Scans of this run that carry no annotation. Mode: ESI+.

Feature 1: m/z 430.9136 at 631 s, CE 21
60.0809 10%, 64.9775 12%, 95.9529 3%, 98.9842 5%, 111.1453 4%, 158.9640 100%, 257.1564 3%, 263.8755 3%, 276.8409 3%, 313.9904 4%, 407.4289 4%, 426.4404 3%, 430.9138 14%

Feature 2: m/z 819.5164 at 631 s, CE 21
117.0645 42%, 119.9087 43%, 124.0444 45%, 156.1746 100%, 206.7972 46%

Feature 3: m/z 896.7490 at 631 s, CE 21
101.8693 15%, 102.1276 100%, 123.8914 17%, 184.0740 26%, 206.2175 15%, 207.9985 17%, 512.9963 16%

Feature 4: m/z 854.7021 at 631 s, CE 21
205.0429 95%, 286.2139 100%, 292.3566 96%, 521.9714 90%, 546.7264 85%, 754.6699 91%, 767.8936 89%

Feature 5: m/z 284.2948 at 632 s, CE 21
284.0558 1%, 284.2946 100%

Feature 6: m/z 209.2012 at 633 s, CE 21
149.0234 4%, 167.0339 1%, 209.2011 100%

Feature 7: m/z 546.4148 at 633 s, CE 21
156.1384 100%, 170.0816 43%, 202.0899 76%, 275.0906 47%, 383.1411 52%, 518.1780 47%

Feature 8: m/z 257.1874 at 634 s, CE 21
50.9313 1%, 71.0858 1%, 194.0093 3%, 194.0203 1%, 195.0128 4%, 196.0053 1%, 198.1963 1%, 257.1875 100%

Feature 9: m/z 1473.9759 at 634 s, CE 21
198.9359 1%, 198.9740 2%, 202.7768 1%, 251.2432 2%, 278.9407 11%, 296.9518 6%, 459.7939 1%, 491.9269 1%, 575.5018 8%, 599.2061 2%, 603.4467 1%, 603.5330 7%, 605.1780 1%, 620.9152 1%, 629.2891 1%, 687.2524 1%, 853.4347 6%, 871.4457 10%, 881.4646 7%, 899.4784 16%, 1425.2443 1%, 1473.9709 100%

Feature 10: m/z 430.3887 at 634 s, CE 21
60.0808 16%, 63.0705 4%, 64.9774 9%, 98.9843 6%, 111.1024 4%, 158.9639 100%, 187.1269 4%, 307.6680 4%, 311.2952 4%, 312.9249 4%, 409.3959 4%, 430.3890 13%

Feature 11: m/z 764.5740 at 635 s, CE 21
102.1276 100%, 764.5742 40%

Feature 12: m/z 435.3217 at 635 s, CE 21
50.6039 22%, 55.1324 23%, 58.8008 22%, 61.6003 27%, 74.5026 22%, 78.4228 21%, 91.3190 23%, 92.6857 25%, 111.4739 24%, 121.4011 24%, 132.8181 23%, 168.2482 25%, 364.0505 27%, 401.6754 25%, 435.3252 100%

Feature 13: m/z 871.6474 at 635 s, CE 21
103.8628 12%, 109.1063 10%, 109.8748 11%, 184.0735 18%, 209.2014 100%, 235.1292 10%, 395.0357 10%, 446.3118 11%, 453.3514 12%, 526.7038 12%

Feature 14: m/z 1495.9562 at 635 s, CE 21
599.2123 2%, 604.5397 1%, 619.1820 1%, 718.7854 1%, 875.4163 10%, 876.4203 2%, 903.4507 11%, 1191.7152 3%, 1213.6841 1%, 1241.7240 2%, 1276.1382 1%, 1365.5634 1%, 1495.9546 100%

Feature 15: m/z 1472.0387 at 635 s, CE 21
160.0253 58%, 193.9473 51%, 241.7302 48%, 286.2292 53%, 575.5057 91%, 601.5214 70%, 752.2921 63%, 1455.0068 100%

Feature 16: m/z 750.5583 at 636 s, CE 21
88.1120 100%, 750.5582 53%

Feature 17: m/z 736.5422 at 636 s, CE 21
199.0447 2%, 415.4150 2%, 495.2669 7%, 551.3270 11%, 607.3889 12%, 663.4551 11%, 736.5424 100%

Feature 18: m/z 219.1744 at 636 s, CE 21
74.9128 2%, 88.8965 2%, 99.8992 2%, 120.0021 2%, 151.1148 2%, 177.0915 2%, 202.0677 2%, 219.1743 100%

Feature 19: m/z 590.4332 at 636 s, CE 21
102.1277 100%, 115.8577 16%, 164.1190 16%, 271.2039 16%, 590.4318 39%

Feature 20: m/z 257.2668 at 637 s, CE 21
55.9393 1%, 134.8983 1%, 144.8499 1%, 154.1347 1%, 195.0129 2%, 207.0650 1%, 257.2668 100%

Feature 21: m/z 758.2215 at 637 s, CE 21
92.1281 3%, 144.8716 2%, 148.0119 2%, 149.0447 7%, 184.0737 12%, 221.0843 9%, 239.0950 4%, 281.0510 12%, 295.1032 3%, 299.0615 27%, 341.0171 9%, 355.0696 16%, 359.0287 17%, 415.0356 15%, 429.0881 14%, 503.1072 12%, 578.7936 3%, 608.5181 3%, 742.9525 3%, 758.2211 100%

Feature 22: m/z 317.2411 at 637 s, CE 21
51.9149 11%, 86.9927 12%, 102.1278 100%, 177.0919 11%, 313.0782 13%

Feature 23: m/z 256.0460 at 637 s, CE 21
88.0756 8%, 194.0092 69%, 256.0460 100%

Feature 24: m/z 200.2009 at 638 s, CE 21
140.1433 32%, 200.2009 100%

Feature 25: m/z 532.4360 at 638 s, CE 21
114.8672 42%, 124.1567 44%, 130.1710 42%, 142.1227 100%, 202.0895 90%, 530.0969 64%

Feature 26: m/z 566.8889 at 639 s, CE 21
152.1267 32%, 158.9643 78%, 183.9211 33%, 281.2953 46%, 282.2794 100%, 283.2831 41%, 299.3053 73%, 300.3093 57%, 310.3100 95%, 310.3306 46%, 311.3132 86%, 327.3372 65%, 338.3628 32%, 430.9138 44%, 519.9971 31%

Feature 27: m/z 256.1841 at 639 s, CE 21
88.0756 1%, 125.1074 1%, 194.0094 6%, 256.1841 100%

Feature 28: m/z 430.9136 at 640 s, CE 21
60.0808 10%, 64.9775 9%, 98.9842 3%, 158.9640 100%, 224.8170 3%, 311.2957 5%, 311.3253 3%, 329.0808 3%, 421.3855 3%, 425.8453 3%, 430.9151 17%

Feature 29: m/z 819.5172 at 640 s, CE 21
112.9401 59%, 127.0559 64%, 156.1382 72%, 156.1746 100%, 734.5440 65%

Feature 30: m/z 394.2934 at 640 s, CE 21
53.9890 38%, 55.9127 43%, 98.9636 44%, 117.9045 44%, 124.0464 43%, 149.0236 55%, 150.0268 57%, 151.0276 42%, 209.1174 100%, 289.1533 39%, 327.0615 38%

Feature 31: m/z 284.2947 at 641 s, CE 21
203.0851 1%, 284.2945 100%

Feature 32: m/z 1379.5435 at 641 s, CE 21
252.7596 77%, 531.8844 73%, 542.9930 81%, 684.7158 71%, 753.6577 78%, 774.6586 74%, 1067.0980 100%

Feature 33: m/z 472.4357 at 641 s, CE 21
52.9990 38%, 80.9479 60%, 84.0473 43%, 102.1277 100%, 134.9839 48%, 255.8864 39%, 334.1831 44%

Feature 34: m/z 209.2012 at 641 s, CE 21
149.0232 5%, 167.0337 1%, 209.2010 100%

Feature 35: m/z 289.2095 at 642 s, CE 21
88.1120 100%, 155.1648 14%, 202.0898 29%, 281.7751 19%

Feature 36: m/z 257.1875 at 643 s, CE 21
195.0127 5%, 203.0856 6%, 257.1875 100%

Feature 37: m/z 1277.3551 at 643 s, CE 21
149.0450 53%, 203.0851 40%, 221.0842 91%, 225.0429 42%, 239.0948 45%, 281.0512 50%, 283.0488 10%, 285.0092 12%, 295.1028 12%, 299.0617 62%, 300.0620 27%, 301.0583 11%, 341.0179 26%, 355.0701 100%, 356.0709 39%, 357.0673 27%, 359.0281 40%, 360.0278 14%, 415.0367 23%, 429.0880 36%, 430.0872 16%, 431.0858 21%

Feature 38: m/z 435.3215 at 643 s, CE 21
67.0802 25%, 201.0063 26%, 208.9382 27%, 292.7307 28%, 435.3250 100%

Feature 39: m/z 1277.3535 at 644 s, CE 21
149.0446 57%, 221.0844 78%, 222.0852 21%, 223.0817 22%, 225.0426 28%, 239.0945 33%, 281.0508 44%, 299.0618 72%, 300.0619 34%, 301.0584 35%, 341.0177 29%, 355.0697 100%, 356.0712 63%, 357.0680 51%, 359.0281 55%, 360.0276 23%, 415.0373 27%, 417.0349 22%, 429.0862 22%, 430.0883 42%, 431.0855 21%, 1262.3257 29%

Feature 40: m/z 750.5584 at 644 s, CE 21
88.1120 100%, 750.5581 56%

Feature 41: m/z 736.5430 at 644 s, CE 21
79.9039 2%, 118.0387 3%, 126.8610 3%, 159.0458 3%, 337.2061 2%, 495.2647 4%, 551.3278 9%, 607.3906 14%, 663.4529 15%, 718.7411 10%, 736.5421 100%

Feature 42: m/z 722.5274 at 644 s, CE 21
203.0865 10%, 300.1711 2%, 495.2652 8%, 514.6581 2%, 551.3288 22%, 607.3922 27%, 646.7526 2%, 663.4531 33%, 664.4563 2%, 722.5269 100%

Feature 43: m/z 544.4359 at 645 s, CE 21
72.0071 61%, 80.9317 56%, 97.9995 60%, 104.0907 57%, 154.1588 74%, 155.9846 58%, 158.9640 100%, 330.7272 67%, 340.3441 72%, 500.3050 67%

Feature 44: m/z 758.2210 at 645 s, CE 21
149.0450 12%, 184.0732 17%, 221.0843 8%, 225.0424 4%, 277.7061 3%, 281.0517 14%, 299.0619 31%, 341.0180 11%, 344.9764 5%, 355.0699 14%, 359.0277 14%, 415.0361 15%, 429.0881 10%, 503.1074 13%, 668.0202 3%, 681.7822 3%, 751.5826 4%, 758.2217 100%

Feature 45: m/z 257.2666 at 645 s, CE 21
59.9904 1%, 98.8893 1%, 195.0129 3%, 196.0055 2%, 257.2669 100%

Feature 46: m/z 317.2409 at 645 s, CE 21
102.1277 100%, 135.0016 12%, 202.0315 13%

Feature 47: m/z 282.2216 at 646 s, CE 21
157.8949 4%, 173.8382 4%, 174.1968 4%, 221.9782 4%, 256.9285 4%, 282.2216 100%

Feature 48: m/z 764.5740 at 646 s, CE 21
102.1277 100%, 764.5743 37%

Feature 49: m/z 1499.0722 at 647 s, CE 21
349.8258 24%, 407.2020 22%, 429.4064 21%, 468.4424 26%, 603.3301 23%, 603.5344 100%, 627.5338 90%, 629.5451 27%, 634.7631 26%, 1132.6508 27%, 1191.6794 23%, 1431.2542 26%, 1463.8628 25%, 1482.0575 31%, 1491.7483 28%

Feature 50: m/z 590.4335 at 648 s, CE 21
73.6228 25%, 86.7898 28%, 102.1277 100%, 117.3193 26%, 147.7524 24%, 155.7266 23%, 212.1877 28%, 219.7394 27%, 590.4304 58%

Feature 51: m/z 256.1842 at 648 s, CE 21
88.0757 1%, 194.0092 5%, 256.1840 100%

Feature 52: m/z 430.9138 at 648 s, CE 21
60.0808 9%, 64.9775 14%, 98.9843 6%, 99.8764 4%, 128.1324 3%, 138.1558 3%, 158.9640 100%, 202.0896 7%, 204.9692 4%, 377.0937 4%, 403.9263 4%, 430.9130 13%

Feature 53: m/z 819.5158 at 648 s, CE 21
147.9329 57%, 150.9567 48%, 156.1748 100%, 404.3760 56%, 423.1967 58%, 520.8093 55%, 539.0562 50%

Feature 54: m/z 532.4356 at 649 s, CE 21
57.0284 33%, 115.9281 27%, 142.1227 100%, 444.2729 34%

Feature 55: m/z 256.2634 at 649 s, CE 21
194.0093 4%, 256.2633 100%

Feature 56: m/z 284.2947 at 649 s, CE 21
284.0565 1%, 284.2947 100%

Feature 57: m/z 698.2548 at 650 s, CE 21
102.1277 22%, 165.9158 18%, 173.1016 20%, 183.9340 21%, 207.0345 18%, 221.0842 36%, 225.0428 23%, 239.0953 31%, 295.1029 21%, 369.1215 32%, 370.1227 20%, 698.2550 100%

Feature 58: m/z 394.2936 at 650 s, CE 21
57.9809 45%, 124.0480 50%, 137.9519 53%, 142.8987 49%, 142.9458 50%, 150.0269 100%, 209.1180 81%, 383.9601 56%

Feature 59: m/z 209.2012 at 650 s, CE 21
149.0233 5%, 167.0337 1%, 209.2011 100%

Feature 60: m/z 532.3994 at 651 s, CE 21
75.9432 30%, 142.1227 100%, 168.9421 29%, 457.5294 31%

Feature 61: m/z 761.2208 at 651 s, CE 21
80.9478 4%, 86.0966 4%, 158.9640 6%, 184.0733 100%, 185.0769 6%, 226.0900 3%, 281.0501 3%, 299.0615 4%, 301.0597 3%, 371.7178 3%, 406.1825 3%, 736.8802 3%, 761.2205 38%

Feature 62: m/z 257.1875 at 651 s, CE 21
52.0675 1%, 53.0782 1%, 60.0368 1%, 86.0776 1%, 108.8916 1%, 185.8170 1%, 195.0125 3%, 196.0058 1%, 201.7788 1%, 257.1877 100%

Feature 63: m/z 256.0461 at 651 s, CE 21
88.0757 8%, 102.0913 7%, 125.1072 9%, 194.0091 56%, 256.0461 100%

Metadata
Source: Homo sapiens; human cytomegalovirus
Acquired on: Thermo Orbitrap Exploris 240
Preparation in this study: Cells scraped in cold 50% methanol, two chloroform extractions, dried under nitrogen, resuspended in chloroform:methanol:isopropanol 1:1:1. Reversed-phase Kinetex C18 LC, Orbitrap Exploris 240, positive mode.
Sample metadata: strain: primary human foreskin fibroblasts (HFF); material: cultured primary fibroblast cells; method: positive mode, reversed phase C18; time: 72 hours post infection; treatment: HCMV infection with vehicle (water)
Project: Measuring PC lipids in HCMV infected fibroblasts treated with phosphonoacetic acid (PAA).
